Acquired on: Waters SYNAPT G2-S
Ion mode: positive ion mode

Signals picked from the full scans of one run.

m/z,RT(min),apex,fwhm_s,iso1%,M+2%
414.951,0.84,2.4e2,10,-,-
308.011,0.84,2.4e2,9,-,-
112.112,0.84,2.2e2,11,-,-
323.994,0.84,2.2e2,6,-,-
170.081,0.84,1.9e2,21,-,-
123.092,0.84,1.8e2,13,-,-
107.060,0.84,1.4e2,18,-,-
731.136,0.86,2.4e2,12,-,-
156.965,0.86,1.6e2,15,-,-
760.232,0.88,3.0e2,10,-,-
694.177,0.88,2.5e2,9,-,-
126.055,0.88,2.4e2,14,-,-
156.064,0.88,1.7e2,6,-,-
138.055,0.88,1.4e2,8,-,-
312.194,0.93,1.9e2,17,-,-
413.267,0.93,1.5e2,16,-,-
762.212,0.95,2.6e2,6,-,-
801.250,0.96,3.7e2,5,-,-
103.075,0.96,2.7e2,14,-,-
324.986,0.96,2.3e2,20,-,-
663.451,0.96,2.1e2,4,-,-
258.279,0.98,2.3e2,29,-,-
230.137,1.00,2.7e2,8,-,-
721.501,1.00,1.6e2,9,-,-
429.239,1.00,1.6e2,9,-,-
169.133,1.01,4.8e2,16,-,-
611.181,1.01,3.5e2,11,-,-
266.037,1.01,2.2e2,15,-,-
258.282,1.01,2.2e2,7,-,-
693.176,1.03,3.9e2,42,-,-
687.196,1.03,2.8e2,23,-,-
187.126,1.03,2.0e2,17,-,-
612.176,1.03,2.0e2,11,-,-
570.458,1.03,1.4e2,32,-,-
420.963,1.05,2.0e2,11,-,-
273.167,1.05,1.8e2,13,-,-
143.117,1.05,1.7e2,11,-,-
721.509,1.05,1.4e2,19,-,-
143.040,1.07,2.3e2,12,-,-
802.242,1.08,2.2e2,20,-,-
182.998,1.08,1.9e2,11,-,-
526.432,1.08,1.5e2,9,-,-
125.071,1.08,1.5e2,14,-,-
114.066,1.08,1.5e2,13,-,-
663.455,1.11,2.3e2,5,-,-
836.235,1.11,2.2e2,9,-,-
173.080,1.11,2.1e2,12,-,-
103.006,1.11,1.6e2,28,-,-
681.491,1.11,1.4e2,20,-,-
284.050,1.13,2.2e2,7,-,-
715.157,1.13,1.8e2,26,-,-
271.166,1.15,2.9e2,7,-,-
570.597,1.15,2.4e2,32,-,-
542.562,1.15,2.0e2,10,-,-
694.179,1.15,1.9e2,13,-,-
402.411,1.15,1.7e2,10,-,-
528.509,1.15,1.4e2,8,-,-
612.183,1.16,2.4e2,9,-,-
800.258,1.16,2.2e2,8,-,-
522.594,1.16,2.0e2,10,-,-
367.019,1.18,2.1e2,4,-,-
149.023,1.20,3.1e2,6,-,-
834.229,1.20,3.0e2,7,-,-
287.042,1.20,2.9e2,13,-,-
401.214,1.20,1.7e2,12,-,-
215.124,1.20,1.5e2,12,-,-
301.017,1.21,3.5e2,4,-,-
398.974,1.21,3.1e2,9,-,-
189.113,1.21,1.9e2,7,-,-
346.346,1.21,1.8e2,16,-,-
158.997,1.21,1.7e2,15,-,-
482.403,1.21,1.6e2,15,-,-
422.468,1.21,1.5e2,13,-,-
247.003,1.23,4.6e2,5,-,-
286.043,1.23,3.8e2,26,-,-
800.245,1.23,3.3e2,32,-,-
488.510,1.23,2.4e2,21,-,-
613.181,1.23,2.3e2,5,-,-
537.168,1.23,2.2e2,8,-,-
835.237,1.25,2.9e2,47,-,-
309.011,1.25,2.2e2,13,-,-
125.018,1.25,1.8e2,11,-,-
312.364,1.25,1.8e2,15,-,-
384.995,1.25,1.7e2,24,-,-
225.027,1.25,1.6e2,17,-,-
242.986,1.27,4.7e2,16,-,-
213.113,1.27,1.4e2,4,-,-
333.029,1.28,2.4e2,7,-,-
802.249,1.28,2.2e2,14,-,-
300.024,1.28,1.5e2,15,-,-
241.271,1.30,4.4e2,11,-,-
382.995,1.30,3.7e2,6,25,-
258.996,1.30,1.8e2,30,-,-
332.303,1.30,1.6e2,9,-,-
711.208,1.32,4.1e2,8,-,-
287.037,1.32,3.4e2,8,-,-
217.105,1.32,3.4e2,8,-,-
165.051,1.32,3.1e2,16,-,-
143.042,1.32,2.7e2,6,-,-
224.026,1.32,2.1e2,30,-,-
324.989,1.32,2.0e2,28,-,-
413.264,1.32,2.0e2,8,-,-
226.178,1.32,1.9e2,8,-,-
516.544,1.32,1.8e2,25,-,-
257.968,1.32,1.7e2,26,-,-
181.172,1.32,1.5e2,18,-,-
158.012,1.33,4.6e2,28,-,-
169.132,1.33,3.8e2,6,-,-
376.356,1.33,2.5e2,9,-,-
722.503,1.33,1.4e2,10,-,-
163.968,1.33,1.4e2,29,-,-
383.000,1.35,2.8e2,4,-,-
551.632,1.35,2.7e2,32,-,-
228.008,1.35,2.3e2,19,-,-
174.090,1.35,1.7e2,13,-,-
538.164,1.35,1.5e2,20,-,-
346.311,1.38,3.0e2,18,-,-
323.994,1.38,2.5e2,19,-,-
536.164,1.38,1.9e2,32,-,-
123.040,1.38,1.6e2,10,-,-
267.037,1.38,1.5e2,12,-,-
286.039,1.38,1.4e2,8,-,-
284.046,1.40,3.8e2,19,-,-
286.338,1.40,2.7e2,11,-,-
637.463,1.40,2.5e2,14,-,-
116.986,1.40,2.2e2,8,-,-
309.016,1.40,1.9e2,4,-,-
246.133,1.40,1.6e2,17,-,-
480.974,1.40,1.6e2,11,-,-
516.531,1.40,1.5e2,9,-,-
687.199,1.41,4.1e2,34,-,-
611.185,1.41,3.2e2,42,-,-
243.018,1.41,1.9e2,10,-,-
129.138,1.41,1.7e2,12,-,-
170.095,1.41,1.5e2,10,-,-
123.092,1.43,4.2e2,6,-,-
280.096,1.43,3.4e2,5,-,-
612.183,1.43,2.6e2,27,-,-
309.008,1.43,2.4e2,12,-,-
402.408,1.43,1.9e2,11,-,-
126.055,1.43,1.9e2,5,-,-
187.125,1.43,1.8e2,35,-,-
761.205,1.43,1.6e2,14,-,-
731.134,1.43,1.4e2,5,75,-
213.112,1.43,1.4e2,5,-,-
413.265,1.45,2.6e2,16,-,-
100.024,1.45,1.9e2,49,-,-
320.294,1.45,1.6e2,15,-,-
681.492,1.45,1.6e2,17,-,-
286.336,1.45,1.5e2,35,-,-
327.381,1.45,1.5e2,14,-,-
271.166,1.45,1.4e2,8,-,-
268.033,1.45,1.4e2,5,-,-
834.231,1.47,4.8e2,8,-,-
551.625,1.47,2.4e2,9,-,-
310.202,1.47,1.6e2,20,-,-
101.950,1.47,1.4e2,6,-,-
158.013,1.48,4.8e2,16,-,-
189.112,1.48,2.8e2,12,-,-
355.069,1.48,2.2e2,7,-,-
659.976,1.48,1.5e2,24,-,-
422.469,1.48,1.4e2,17,-,-
375.213,1.50,2.7e2,9,-,-
253.141,1.50,1.4e2,11,-,-
368.426,1.52,2.2e2,10,-,-
800.248,1.53,3.6e2,5,-,-
144.102,1.53,1.6e2,33,-,-
129.103,1.55,2.6e2,9,-,-
125.091,1.55,1.5e2,11,-,-
243.020,1.57,3.4e2,27,-,-
694.175,1.57,2.0e2,20,-,-
715.167,1.57,1.5e2,13,-,-
302.021,1.57,1.4e2,6,-,-
570.458,1.57,1.4e2,11,-,-
240.231,1.57,1.4e2,8,-,-
247.166,1.59,2.9e2,20,-,-
399.249,1.59,2.6e2,13,-,-
420.968,1.59,2.5e2,32,-,-
124.037,1.59,1.6e2,7,-,-
262.977,1.60,3.7e2,15,-,-
175.132,1.60,3.0e2,14,-,-
800.258,1.60,2.6e2,4,-,-
214.954,1.60,2.2e2,26,-,-
123.040,1.60,1.8e2,12,-,-
286.040,1.62,2.9e2,5,-,-
550.632,1.62,2.5e2,8,-,-
383.000,1.62,1.8e2,21,-,-
374.342,1.62,1.6e2,6,-,-
323.990,1.62,1.4e2,18,-,-
165.113,1.65,2.6e2,11,-,-
404.994,1.65,1.9e2,23,-,-
614.477,1.65,1.6e2,17,-,-
542.563,1.65,1.4e2,8,-,-
439.171,1.65,1.4e2,16,-,-
101.020,1.67,2.6e2,15,-,-
241.273,1.68,2.7e2,15,-,-
273.166,1.68,2.2e2,11,-,-
181.169,1.70,1.9e2,12,-,-
611.179,1.72,3.5e2,18,-,-
615.453,1.73,2.2e2,15,-,-
